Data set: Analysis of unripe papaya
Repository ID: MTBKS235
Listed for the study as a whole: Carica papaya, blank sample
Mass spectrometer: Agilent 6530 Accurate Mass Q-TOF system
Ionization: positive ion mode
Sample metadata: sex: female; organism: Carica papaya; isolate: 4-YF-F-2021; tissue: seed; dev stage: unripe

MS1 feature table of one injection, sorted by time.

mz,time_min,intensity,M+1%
128.952,0.09,1.2e3,-
223.985,0.11,1.9e3,-
182.976,0.13,2.0e3,-
153.032,0.17,1.2e3,-
153.950,0.17,1.2e3,-
129.022,0.18,1.3e3,-
151.948,0.18,1.5e3,-
130.963,0.18,1.4e3,-
140.954,0.20,2.6e3,-
255.938,0.20,1.8e3,-
223.987,0.21,2.0e3,-
128.024,0.23,1.4e3,-
144.982,0.23,1.2e3,-
223.990,0.25,2.2e3,-
143.001,0.26,3.0e3,-
130.965,0.26,1.8e3,-
214.913,0.26,1.3e3,-
198.940,0.26,1.5e3,-
255.939,0.27,2.1e3,-
151.949,0.29,2.1e3,-
223.988,0.30,1.8e3,-
152.037,0.32,1.4e3,-
214.913,0.32,1.3e3,-
182.975,0.33,2.2e3,-
182.975,0.38,2.1e3,-
154.967,0.38,1.3e3,-
128.024,0.41,1.5e3,-
255.937,0.43,1.9e3,-
255.941,0.47,1.6e3,-
223.988,0.47,1.9e3,-
182.978,0.49,2.4e3,-
152.036,0.52,1.3e3,-
140.953,0.53,2.8e3,-
255.939,0.53,1.8e3,-
142.999,0.53,2.6e3,-
182.979,0.54,2.1e3,-
223.988,0.57,2.4e3,-
153.949,0.59,1.4e3,-
128.951,0.62,1.4e3,-
128.024,0.62,1.3e3,-
128.955,0.68,1.3e3,-
255.940,0.72,1.9e3,-
223.991,0.72,1.6e3,-
128.951,0.72,1.3e3,-
152.037,0.74,1.6e3,-
272.956,0.75,1.2e3,-
154.966,0.75,1.4e3,-
198.940,0.76,1.2e3,-
129.021,0.77,1.3e3,-
175.976,0.77,1.2e3,-
158.002,0.78,2.8e3,-
128.952,0.79,1.3e3,-
151.950,0.79,1.8e3,-
214.914,0.79,1.3e3,-
223.988,0.80,2.0e3,-
140.954,0.86,2.5e3,-
152.036,0.87,1.5e3,-
255.938,0.87,1.8e3,-
143.001,0.88,3.0e3,-
153.950,0.88,1.2e3,-
128.024,0.90,1.6e3,-
214.912,0.94,1.3e3,-
140.954,0.94,2.2e3,-
182.976,0.95,2.2e3,-
255.939,0.97,1.9e3,-
152.038,0.98,1.3e3,-
214.914,0.99,1.2e3,-
152.036,1.01,1.2e3,-
182.976,1.03,2.1e3,-
175.976,1.03,1.2e3,-
223.988,1.04,2.0e3,-
153.948,1.08,1.2e3,-
255.937,1.09,1.4e3,-
175.974,1.17,1.1e3,-
182.977,1.18,1.9e3,-
158.002,1.20,2.5e3,-
175.977,1.20,1.2e3,-
255.937,1.22,1.2e3,-
140.952,1.24,1.4e3,-
223.989,1.25,1.9e3,-
153.032,1.28,1.2e3,-
130.965,1.29,2.1e3,-
158.002,1.31,2.5e3,-
175.974,1.32,1.2e3,-
129.023,1.33,1.4e3,-
153.949,1.33,1.4e3,-
158.003,1.33,2.5e3,-
96.962,1.35,1.7e3,-
175.976,1.35,1.4e3,-
128.951,1.35,1.8e3,-
151.951,1.35,1.6e3,-
81.938,1.37,1.2e3,-
214.913,1.39,1.2e3,-
255.937,1.40,1.4e3,-
223.990,1.40,2.0e3,-
152.037,1.45,1.4e3,-
140.954,1.55,1.9e3,-
140.957,1.56,1.6e3,-
428.904,1.59,1.6e3,-
285.028,1.60,1.3e3,-
498.904,1.60,1.5e3,-
525.899,1.60,1.3e3,-
416.887,1.60,1.3e3,-
186.959,1.61,2.4e3,-
300.905,1.61,1.8e3,-
129.979,1.61,2.5e3,-
286.922,1.61,1.7e3,-
140.915,1.61,1.2e3,-
338.920,1.62,1.8e3,-
154.035,1.62,1.6e3,-
338.963,1.62,1.5e3,-
599.867,1.62,1.5e3,-
415.882,1.62,1.3e3,-
171.052,1.62,1.2e3,-
644.854,1.62,1.2e3,-
337.964,1.62,3.1e3,-
527.895,1.62,1.9e3,-
524.901,1.62,1.8e3,-
497.908,1.62,1.7e3,-
402.905,1.62,1.5e3,-
515.881,1.62,1.5e3,-
230.891,1.62,1.5e3,-
670.843,1.62,1.5e3,-
154.967,1.62,1.2e3,-
672.842,1.62,1.2e3,-
187.064,1.62,3.3e3,-
412.920,1.62,3.1e3,-
201.042,1.62,3.0e3,-
257.975,1.62,2.7e3,-
556.861,1.62,2.7e3,-
411.923,1.62,2.5e3,-
584.885,1.62,1.8e3,37
585.880,1.62,1.4e3,-
352.899,1.62,1.4e3,-
466.879,1.62,1.4e3,-
499.905,1.62,1.4e3,-
254.942,1.62,1.3e3,-
770.837,1.62,1.2e3,66
140.967,1.63,2.5e3,-
513.890,1.63,2.2e3,-
470.910,1.63,1.6e3,-
328.980,1.63,1.6e3,-
130.023,1.63,1.5e3,-
515.887,1.63,1.4e3,-
456.943,1.63,1.4e3,-
344.877,1.63,1.3e3,-
429.900,1.63,1.3e3,-
469.914,1.63,1.2e3,-
329.906,1.63,1.2e3,-
442.962,1.63,3.5e3,-
412.926,1.63,3.3e3,-
298.941,1.63,3.3e3,-
638.877,1.63,3.3e3,-
156.049,1.63,3.2e3,-
427.906,1.63,3.0e3,-
424.952,1.63,2.9e3,-
542.877,1.63,2.8e3,-
370.962,1.63,2.8e3,-
512.885,1.63,2.7e3,-
498.904,1.63,2.5e3,-
115.020,1.63,2.0e3,-
655.859,1.63,2.0e3,-
326.988,1.63,2.0e3,-
301.045,1.63,1.9e3,-
558.860,1.63,1.9e3,-
443.963,1.63,1.7e3,-
416.882,1.63,1.5e3,-
658.855,1.63,1.5e3,39
202.932,1.63,1.4e3,-
671.841,1.63,1.3e3,-
500.895,1.63,1.3e3,-
69.984,1.64,3.6e3,-
386.927,1.64,3.3e3,-
540.881,1.64,3.2e3,-
243.999,1.64,3.1e3,-
353.943,1.64,2.9e3,-
270.029,1.64,2.8e3,-
336.923,1.64,2.7e3,-
222.940,1.64,2.3e3,-
496.905,1.64,2.3e3,-
541.882,1.64,2.1e3,-
88.952,1.64,1.9e3,-
557.864,1.64,1.6e3,-
628.864,1.64,1.5e3,-
582.885,1.64,1.5e3,-
309.972,1.64,1.4e3,-
416.877,1.64,1.4e3,-
415.889,1.64,1.4e3,-
387.924,1.64,1.3e3,-
626.862,1.64,1.3e3,-
484.891,1.64,1.3e3,-
612.886,1.64,1.3e3,-
450.899,1.64,1.2e3,-
428.900,1.64,3.6e3,-
639.881,1.64,2.6e3,-
370.957,1.64,2.5e3,-
441.963,1.64,2.2e3,-
285.029,1.64,2.0e3,-
339.964,1.64,1.9e3,-
468.899,1.64,1.8e3,-
